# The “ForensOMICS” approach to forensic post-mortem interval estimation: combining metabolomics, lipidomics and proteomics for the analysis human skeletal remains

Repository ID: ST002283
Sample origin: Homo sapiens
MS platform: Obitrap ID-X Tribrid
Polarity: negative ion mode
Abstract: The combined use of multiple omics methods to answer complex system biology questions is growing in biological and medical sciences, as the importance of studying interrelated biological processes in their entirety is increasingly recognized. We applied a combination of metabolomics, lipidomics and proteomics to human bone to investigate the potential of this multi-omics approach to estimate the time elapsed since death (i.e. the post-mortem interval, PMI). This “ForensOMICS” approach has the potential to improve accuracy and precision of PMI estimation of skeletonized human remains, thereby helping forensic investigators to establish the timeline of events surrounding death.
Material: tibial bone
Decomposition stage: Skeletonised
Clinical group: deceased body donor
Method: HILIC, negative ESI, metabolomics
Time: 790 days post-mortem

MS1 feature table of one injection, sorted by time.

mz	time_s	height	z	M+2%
662.313	101	6.1e4	-	-
443.227	101	5.9e4	-	-
395.242	101	5.6e4	-	-
354.213	101	5.3e4	-	-
448.195	101	5.2e4	-	-
533.292	101	5.2e4	-	-
600.335	101	5.1e4	-	-
549.266	101	5.1e4	-	-
638.313	101	4.5e4	-	-
394.171	101	1.1e5	-	-
624.296	101	1.0e5	-	-
711.366	101	1.0e5	-	-
624.335	101	9.0e4	-	-
427.180	101	8.6e4	-	-
459.221	101	8.5e4	-	-
511.286	101	8.5e4	-	-
598.319	101	8.4e4	-	-
406.184	101	8.2e4	-	-
628.329	101	8.1e4	-	-
366.177	101	8.0e4	-	-
610.319	101	8.0e4	-	-
709.387	101	7.7e4	-	-
535.250	101	7.6e4	-	-
456.971	101	7.4e4	-	-
352.197	101	7.1e4	-	-
361.150	101	6.9e4	-	-
394.207	101	6.7e4	-	-
565.260	101	6.6e4	-	-
654.344	101	6.4e4	-	-
567.276	101	6.3e4	-	-
465.245	101	6.2e4	-	-
458.986	101	6.2e4	-	-
768.386	101	5.8e4	-	-
369.140	101	5.7e4	-	-
433.168	101	5.5e4	-	-
446.224	101	4.8e4	-	-
468.227	101	4.6e4	-	-
486.199	101	3.8e4	-	-
566.292	102	1.1e5	-	-
484.239	102	1.0e5	-	-
584.303	102	9.9e4	-	-
513.266	102	9.9e4	-	-
376.146	102	9.2e4	-	-
445.206	102	9.1e4	-	-
413.202	102	8.7e4	-	-
392.975	102	8.5e4	-	-
651.344	102	8.4e4	-	-
529.297	102	8.0e4	-	-
397.171	102	7.9e4	-	-
473.198	102	7.8e4	-	-
641.325	102	7.6e4	-	-
604.110	102	7.2e4	-	-
408.223	102	6.8e4	-	-
386.203	102	6.8e4	-	-
556.307	102	6.8e4	-	-
569.255	102	6.2e4	-	-
515.225	102	6.1e4	-	-
642.345	102	6.0e4	-	-
410.239	102	5.9e4	-	-
423.235	102	5.8e4	-	-
671.336	102	5.5e4	-	-
519.255	102	5.4e4	-	-
492.244	102	4.7e4	-	-
493.277	102	4.5e4	-	-
476.213	102	4.1e4	-	-
390.162	103	1.1e5	-	-
384.224	103	9.6e4	-	-
483.255	103	9.5e4	-	-
422.202	103	9.4e4	-	-
569.292	103	9.4e4	-	-
523.287	103	9.1e4	-	-
433.205	103	8.5e4	-	-
414.234	103	8.2e4	-	-
424.965	103	8.1e4	-	-
534.316	103	7.9e4	-	-
466.228	103	7.8e4	-	-
468.968	103	7.7e4	-	-
494.969	103	7.7e4	-	-
452.250	103	7.4e4	-	-
536.296	103	7.0e4	-	-
431.190	103	6.9e4	-	-
353.231	103	6.7e4	-	-
577.259	103	5.7e4	-	-
670.101	103	5.7e4	-	-
504.245	103	5.7e4	-	-
358.160	103	5.4e4	-	-
362.167	103	5.2e4	-	-
407.168	103	5.0e4	-	-
402.234	103	4.8e4	-	-
405.210	103	4.8e4	-	-
397.258	103	4.7e4	-	-
356.229	103	4.5e4	-	-
449.270	103	4.4e4	-	-
377.233	103	4.2e4	-	-
401.202	103	1.1e5	-	-
396.223	103	1.0e5	-	-
380.192	103	1.0e5	-	-
381.212	103	9.8e4	-	-
385.207	103	9.7e4	-	-
486.255	103	9.3e4	-	-
367.197	103	9.3e4	-	-
395.191	103	8.2e4	-	-
491.336	103	7.8e4	-	-
499.287	103	7.2e4	-	-
475.215	103	7.1e4	-	-
518.280	103	6.9e4	-	-
390.198	103	6.5e4	-	-
409.207	103	6.1e4	-	-
371.175	103	5.9e4	-	-
403.218	103	5.7e4	-	-
458.205	103	5.0e4	-	-
387.187	104	1.0e5	-	-
388.219	104	9.3e4	-	-
415.218	104	8.3e4	-	-
535.019	104	7.3e4	-	-
418.193	104	6.9e4	-	-
437.215	104	6.7e4	-	-
377.158	104	6.6e4	-	-
488.214	104	6.2e4	-	-
441.196	104	4.4e4	-	-
397.207	104	9.6e4	-	-
553.297	104	8.1e4	-	-
427.217	104	7.0e4	-	-
500.270	104	6.8e4	-	-
450.234	104	5.9e4	-	-
412.254	104	5.5e4	-	-
391.195	104	4.8e4	-	-
407.190	104	4.6e4	-	-
509.308	104	3.2e4	-	-
458.260	105	9.3e4	-	-
470.260	105	7.9e4	-	-
365.181	105	5.4e4	-	-
443.212	105	4.9e4	-	-
686.396	105	4.4e4	-	-
399.223	105	8.7e4	-	-
375.273	105	8.0e4	-	-
454.265	105	6.9e4	-	-
498.255	105	6.1e4	-	-
459.006	105	5.7e4	-	-
466.265	105	5.4e4	-	-
398.275	105	5.3e4	-	-
371.278	105	5.1e4	-	-
487.287	105	4.9e4	-	-
639.343	105	4.9e4	-	-
489.321	105	4.8e4	-	-
374.191	105	4.3e4	-	-
558.256	105	4.3e4	-	-
496.276	105	4.2e4	-	-
388.206	105	3.9e4	-	-
424.255	105	3.8e4	-	-
634.975	105	3.6e4	-	-
372.176	105	3.1e4	-	-
444.281	106	1.1e5	-	-
353.218	106	8.0e4	-	-
413.238	106	7.1e4	-	-
557.328	106	6.2e4	-	-
568.306	106	6.0e4	-	-
428.250	106	6.0e4	-	-
430.265	106	5.7e4	-	-
514.286	106	4.7e4	-	-
482.261	106	4.6e4	-	-
389.203	106	4.0e4	-	-
356.181	106	3.2e4	-	-
463.325	107	1.1e5	-	-
387.223	107	8.7e4	-	-
718.853	107	6.0e4	-	-
474.273	107	3.9e4	-	-
434.251	107	3.0e4	-	-
494.259	107	2.8e4	-	-
472.276	107	8.7e4	-	-
401.238	107	8.1e4	-	-
395.228	107	7.1e4	-	-
500.307	107	6.6e4	-	-
422.228	107	6.1e4	-	-
371.228	107	5.9e4	-	-
662.948	107	5.9e4	-	-
594.323	107	5.5e4	-	-
480.244	107	5.5e4	-	-
357.213	107	5.0e4	-	-
367.233	107	4.4e4	-	-
484.275	107	4.3e4	-	-
503.303	107	3.3e4	-	-
539.317	107	3.1e4	-	-
682.378	107	3.1e4	-	-
411.186	107	3.0e4	-	-
367.245	107	2.3e4	-	-
383.228	108	8.9e4	-	-
699.412	108	5.0e4	-	-
355.233	108	4.7e4	-	-
396.260	108	4.6e4	-	-
457.243	108	4.4e4	-	-
510.291	108	4.3e4	-	-
613.355	108	3.8e4	-	-
566.328	108	3.2e4	-	-
405.225	108	3.0e4	-	-
501.113	108	8.1e4	-	-
569.100	108	6.0e4	-	-
558.999	108	5.7e4	-	-
643.441	108	5.6e4	-	-
429.233	108	5.5e4	-	-
